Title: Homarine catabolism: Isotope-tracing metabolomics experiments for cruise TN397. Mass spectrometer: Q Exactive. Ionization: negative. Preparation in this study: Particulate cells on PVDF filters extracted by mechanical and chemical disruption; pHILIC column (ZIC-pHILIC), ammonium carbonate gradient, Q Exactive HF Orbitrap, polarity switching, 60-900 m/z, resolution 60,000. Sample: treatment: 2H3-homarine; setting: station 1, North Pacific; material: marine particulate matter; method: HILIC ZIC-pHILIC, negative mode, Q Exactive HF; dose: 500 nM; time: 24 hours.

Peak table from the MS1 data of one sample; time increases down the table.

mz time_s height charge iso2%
134.0589 259 1.4e5 - -
151.0505 259 6.9e4 - -
134.0544 259 6.1e4 - -
159.0305 259 5.0e4 - -
78.9177 259 4.7e4 - -
137.0711 260 6.1e4 - -
211.9462 261 6.8e4 - -
209.9488 262 3.2e5 - -
61.0271 262 1.2e5 - -
68.0243 262 8.5e4 - -
90.9702 262 6.3e4 - -
157.0116 263 6.5e4 - -
82.9599 263 5.8e4 - -
147.0556 263 4.3e4 - -
273.0767 264 1.1e5 - -
117.0196 264 1.0e5 - -
93.0196 264 7.9e4 - -
83.0433 264 5.2e4 - -
114.0550 264 5.2e4 - -
239.1131 264 4.9e4 - -
62.9842 265 2.1e5 - -
143.0355 265 8.8e4 - -
147.0304 265 7.0e4 - -
101.0346 265 6.3e4 - -
128.0344 265 6.1e4 - -
226.9588 265 4.3e4 - -
129.0184 266 8.2e4 - -
171.1384 266 6.9e4 - -
178.0729 266 4.3e4 - -
256.2365 267 1.7e5 - -
159.0305 267 5.5e4 - -
243.1000 267 5.1e4 - -
61.0039 268 1.1e5 - -
61.9614 268 8.9e4 - -
199.1700 268 6.7e4 - -
80.0242 268 6.3e4 - -
100.0030 268 5.2e4 - -
191.0570 268 4.4e4 - -
132.0195 268 4.4e4 - -
146.9652 269 1.9e5 - -
62.0125 269 6.9e4 - -
61.0049 270 6.9e4 - -
176.0824 271 4.7e4 - -
129.0548 272 8.0e4 - -
101.0346 273 7.2e4 - -
100.0030 273 6.1e4 - -
203.0935 273 5.1e4 - -
235.9535 274 7.1e4 - -
61.0368 275 8.0e4 - -
249.0982 277 6.9e4 - -
337.9065 277 4.2e4 - -
176.0937 277 4.0e4 - -
135.0303 278 1.5e5 - -
80.0107 278 4.0e4 - -
76.9869 279 3.7e5 - -
61.0041 279 9.2e4 - -
131.0436 279 4.1e4 - -
123.9797 279 4.0e4 - -
80.0243 280 8.8e4 - -
164.0572 280 6.7e4 - -
154.0614 280 6.4e4 - -
93.0197 280 6.3e4 - -
176.0573 280 6.1e4 - -
180.0773 280 4.3e4 - -
214.0807 281 8.4e4 - -
249.1783 281 5.5e4 - -
212.2355 281 4.4e4 - -
213.0890 282 1.1e5 - -
199.0735 282 8.3e4 - -
201.0890 282 7.4e4 - -
146.0464 282 7.2e4 - -
238.1279 282 5.8e4 - -
228.0890 282 5.7e4 - -
193.0728 282 5.2e4 - -
90.9702 282 5.0e4 - -
117.0197 283 9.6e4 - -
105.9823 283 5.0e4 - -
94.0036 284 7.8e4 - -
191.0571 284 5.7e4 - -
137.0541 284 4.9e4 - -
179.0932 284 4.0e4 - -
218.1047 285 6.8e4 - -
243.0999 287 6.0e4 - -
124.0478 287 5.1e4 - -
176.0824 287 6.3e4 - -
132.0388 287 4.6e4 - -
77.9685 288 4.9e4 - -
82.9598 289 5.4e4 - -
109.9410 291 4.4e4 - -
176.0938 292 4.3e4 - -
134.0462 293 3.6e5 - -
164.0711 293 1.7e5 - -
101.0346 293 5.8e4 - -
61.0363 294 8.3e4 - -
78.9178 294 4.7e4 - -
134.0545 294 4.5e4 - -
83.0433 295 7.6e4 - -
336.3279 295 7.0e4 - -
131.0436 295 5.0e4 - -
221.1546 296 5.5e4 - -
105.9825 297 5.9e4 - -
93.0196 297 5.6e4 - -
200.0574 297 5.1e4 - -
108.0323 297 4.9e4 - -
124.0249 297 4.7e4 - -
137.0825 297 4.0e4 - -
170.9963 298 1.0e5 - -
248.7666 298 8.3e4 - -
91.0390 298 7.2e4 - -
211.9123 298 6.0e4 - -
112.0506 299 1.1e5 - -
109.9410 299 5.8e4 - -
76.9869 300 4.0e5 - -
134.0715 300 2.8e5 - -
94.0036 300 1.3e5 - -
191.0934 300 1.2e5 - -
213.0893 300 1.2e5 - -
203.0935 300 8.2e4 - -
218.1046 300 8.1e4 - -
189.0891 300 8.1e4 - -
126.0300 300 7.2e4 - -
139.0617 300 6.8e4 - -
96.0193 300 6.7e4 - -
228.0888 300 6.5e4 - -
110.0713 300 5.8e4 - -
96.0444 300 4.9e4 - -
115.0140 301 3.9e4 - -
176.0824 302 9.0e4 - -
116.9335 302 7.1e4 - -
243.1000 302 6.8e4 - -
147.0556 302 5.2e4 - -
61.0271 303 1.2e5 - -
214.0806 303 1.1e5 - -
161.0826 305 2.3e5 - -
162.0779 305 2.2e5 - -
123.0667 305 2.1e5 - -
146.0464 305 9.8e4 - -
196.0626 305 7.6e4 - -
125.0711 305 7.6e4 - -
227.1051 305 6.6e4 - -
68.0243 306 6.6e4 - -
148.0701 306 5.0e4 - -
199.1701 307 5.6e4 - -
154.0866 307 1.1e5 - -
176.0573 307 6.2e4 - -
137.0711 308 7.3e4 - -
154.9467 308 7.2e4 - -
268.9463 308 5.9e4 - -
82.9599 308 5.3e4 - -
90.0267 309 9.7e4 - -
131.0435 309 6.4e4 - -
182.0467 309 6.0e4 - -
116.0344 309 4.9e4 - -
191.0570 311 6.9e4 - -
110.0713 311 6.2e4 - -
200.0575 311 5.4e4 - -
122.0544 311 4.1e4 - -
137.9397 312 3.7e5 - -
117.0911 313 6.7e4 - -
61.0368 314 8.7e4 - -
135.0554 315 1.5e5 - -
187.0733 315 9.1e4 - -
164.0459 315 8.2e4 - -
146.0545 315 8.1e4 - -
96.0444 315 5.4e4 - -
119.0605 316 1.8e5 - -
119.0241 316 1.6e5 - -
211.0736 316 7.6e4 - -
230.1049 316 6.6e4 - -
119.0479 316 6.2e4 - -
243.1001 316 4.7e4 - -
78.9657 317 5.6e4 - -
248.7662 318 1.2e5 - -
80.9157 318 4.6e4 - -
88.9870 318 4.5e4 - -
226.9469 318 5.7e4 - -
74.9896 319 7.2e4 - -
201.0890 320 7.7e4 - -
149.0825 320 6.5e4 - -
93.9998 321 4.3e4 - -
210.0593 322 2.5e5 - -
94.0036 322 1.2e5 - -
138.0301 322 1.2e5 - -
141.0007 322 9.6e4 - -
83.0433 322 7.2e4 - -
96.0193 322 6.9e4 - -
115.0138 322 6.7e4 - -
99.0553 322 6.6e4 - -
85.0032 322 6.1e4 - -
164.0652 322 6.1e4 - -
193.0728 322 5.5e4 - -
178.0616 322 5.5e4 - -
129.0297 322 4.5e4 - -
137.0540 322 4.4e4 - -
112.9982 323 1.8e5 - -
68.0243 323 1.1e5 - -
208.1101 323 9.9e4 - -
93.0196 323 9.8e4 - -
157.0115 323 7.2e4 - -
176.0573 323 5.0e4 - -
79.9562 324 1.2e5 - -
241.0847 324 7.9e4 - -
147.0304 324 7.4e4 - -
228.0889 324 6.8e4 - -
215.0095 324 4.9e4 - -
213.0738 325 1.8e5 - -
61.0046 325 1.2e5 - -
164.0573 325 6.4e4 - -
179.0569 325 4.3e4 - -
235.9536 325 4.0e4 - -
135.9701 326 1.0e5 - -
112.0142 326 9.4e4 - -
114.0551 326 6.2e4 - -
211.9124 327 8.6e4 - -
101.0234 327 8.4e4 - -
239.1400 327 8.4e4 - -
110.0237 327 7.6e4 - -
218.1048 327 7.3e4 - -
248.7666 327 6.6e4 - -
126.0300 327 5.8e4 - -
95.9832 327 4.8e4 - -
123.9769 327 4.4e4 - -
82.9599 328 9.1e4 - -
214.0811 328 1.3e5 - -
222.9699 328 6.2e4 - -
61.0431 328 5.9e4 - -
124.0225 328 4.2e4 - -
61.0270 330 1.1e5 - -
93.0277 330 8.0e4 - -
154.0614 330 6.1e4 - -
212.2354 330 5.3e4 - -
150.0301 331 5.0e4 - -
126.0663 331 4.1e4 - -
102.0550 332 2.2e5 - -
238.1278 332 6.3e4 - -
132.0194 332 4.0e4 - -
116.9334 333 4.9e4 - -
90.9702 334 4.3e4 - -
207.0660 335 9.4e4 - -
78.9177 335 5.5e4 - -
115.0058 335 4.2e4 - -
215.1000 337 4.6e4 - -
336.3280 338 6.9e4 - -
227.2018 338 5.2e4 - -
85.0032 338 5.1e4 - -
73.0158 338 1.9e5 - -
117.0197 338 1.1e5 - -
101.0346 338 7.7e4 - -
164.0823 339 1.2e5 - -
169.0515 339 9.5e4 - -
191.0570 339 7.5e4 - -
230.1049 339 5.4e4 - -
176.0936 339 4.5e4 - -
221.1547 340 6.6e4 - -
140.9855 341 1.8e5 - -
214.0807 341 1.3e5 - -
155.0356 341 8.7e4 - -
228.0890 341 8.4e4 - -
196.0626 341 7.7e4 - -
110.0713 341 6.2e4 - -
61.0431 341 6.1e4 - -
218.1049 341 5.4e4 - -
217.0844 341 4.6e4 - -
222.9699 342 5.6e4 - -
112.0506 344 1.5e5 - -
110.0237 344 8.5e4 - -
139.9373 344 8.4e4 - -
178.0618 344 8.1e4 - -
112.0394 344 7.4e4 - -
147.0556 344 6.7e4 - -
193.0729 344 6.4e4 - -
119.0434 344 5.3e4 - -
126.0664 345 6.7e4 - -
228.0698 345 6.7e4 - -
235.9536 346 5.1e4 - -
92.0325 347 1.6e5 - -
199.1701 347 7.4e4 - -
129.0548 347 6.9e4 - -
93.0277 347 6.6e4 - -
201.0890 347 6.4e4 - -
116.0244 348 2.6e5 - -
189.0778 348 2.4e5 - -
187.0622 348 1.9e5 - -
146.0352 348 1.6e5 - -
135.0555 348 1.6e5 - -
174.0779 348 1.4e5 - -
165.0775 348 1.3e5 - -
213.0893 348 1.3e5 - -
179.0571 348 1.1e5 - -
199.0734 348 9.2e4 - -
143.0355 348 8.3e4 - -
176.0572 348 8.3e4 - -
200.0574 348 8.1e4 - -
83.0433 348 7.9e4 - -
117.0448 348 7.8e4 - -
211.0736 348 7.7e4 - -
203.0935 348 7.4e4 - -
119.0480 348 6.8e4 - -
178.0728 348 6.2e4 - -
227.1050 348 5.9e4 - -
237.0893 348 5.7e4 - -
107.0604 348 5.4e4 - -
172.0511 348 5.1e4 - -
175.0983 348 4.4e4 - -
187.0982 348 4.2e4 - -
124.0243 348 4.1e4 - -
80.0107 349 4.7e4 - -
159.0303 349 4.2e4 - -
61.0269 350 9.7e4 - -
61.0360 351 1.1e5 - -
109.9410 351 7.4e4 - -
243.0998 353 6.3e4 - -
211.9120 353 5.5e4 - -
137.0711 354 6.3e4 - -
248.7661 354 6.0e4 - -
116.9335 354 5.8e4 - -
61.0020 355 2.6e5 - -
117.0911 356 8.1e4 - -
215.0930 356 6.2e4 - -
78.9177 356 5.8e4 - -
112.0394 357 7.5e4 - -
325.1846 358 4.8e4 - -
239.1130 359 4.4e4 - -
61.0051 361 8.6e4 - -
152.0379 361 7.3e4 - -
221.1547 361 5.8e4 - -
227.1050 361 5.1e4 - -
134.0544 362 5.8e4 - -
151.0506 362 4.3e4 - -
121.0398 363 2.6e5 - -
146.0545 363 1.0e5 - -
213.0892 363 9.0e4 - -
131.0435 363 8.6e4 - -
155.0356 363 7.6e4 - -
121.0591 363 7.5e4 - -
176.0824 363 6.8e4 - -
96.0444 363 6.5e4 - -
147.0556 363 5.5e4 - -
110.0713 363 5.5e4 - -
124.0588 363 5.4e4 - -
119.0353 363 5.1e4 - -
160.0702 363 4.8e4 - -
124.0262 363 4.0e4 - -
176.0936 364 3.9e4 - -
196.0626 365 6.6e4 - -
228.0890 365 5.6e4 - -
100.0030 365 5.1e4 - -
170.0467 367 5.1e4 - -
82.9599 368 6.9e4 - -
78.9177 368 4.8e4 - -
176.0460 368 4.8e4 - -
115.0139 368 4.2e4 - -
68.0243 369 8.2e4 - -
176.0824 370 6.5e4 - -
108.0444 370 5.5e4 - -
141.0660 370 5.3e4 - -
116.9335 370 5.0e4 - -
91.0390 371 2.3e5 - -
230.1048 371 7.5e4 - -
148.0701 371 4.4e4 - -
205.0728 371 4.1e4 - -
61.1154 372 2.5e5 - -
336.3277 372 6.4e4 - -
85.0032 372 4.5e4 - -
105.9822 373 4.3e4 - -
78.9657 374 6.5e4 - -
226.9394 374 4.4e4 - -
115.0058 374 4.2e4 - -
283.6376 374 4.2e4 - -
218.1048 374 4.1e4 - -
214.0809 375 9.6e4 - -
76.9869 376 3.3e5 - -
99.0189 376 3.2e5 - -
84.0192 376 2.6e5 - -
127.0504 376 1.5e5 - -
94.0036 376 1.2e5 - -
125.0711 376 1.0e5 - -
126.0300 376 7.9e4 - -
119.0352 376 7.6e4 - -
123.0302 376 6.4e4 - -
96.0193 376 6.3e4 - -
93.0196 376 6.2e4 - -
164.0653 376 6.0e4 - -
178.0727 376 5.2e4 - -
178.0616 376 4.9e4 - -
230.1048 377 5.9e4 - -
237.1244 378 4.1e5 - -
79.9562 378 4.9e4 - -
95.0683 378 4.7e4 - -
227.1046 378 3.9e4 - -
131.0607 379 4.5e4 - -
61.0013 380 3.0e5 - -
61.0043 380 8.7e4 - -
172.0068 381 3.4e5 - -
176.0573 383 8.0e4 - -
311.1693 384 4.6e4 - -
108.0446 384 4.5e4 - -
90.0087 386 3.6e5 - -
200.0939 386 2.6e5 - -
187.0621 386 2.0e5 - -
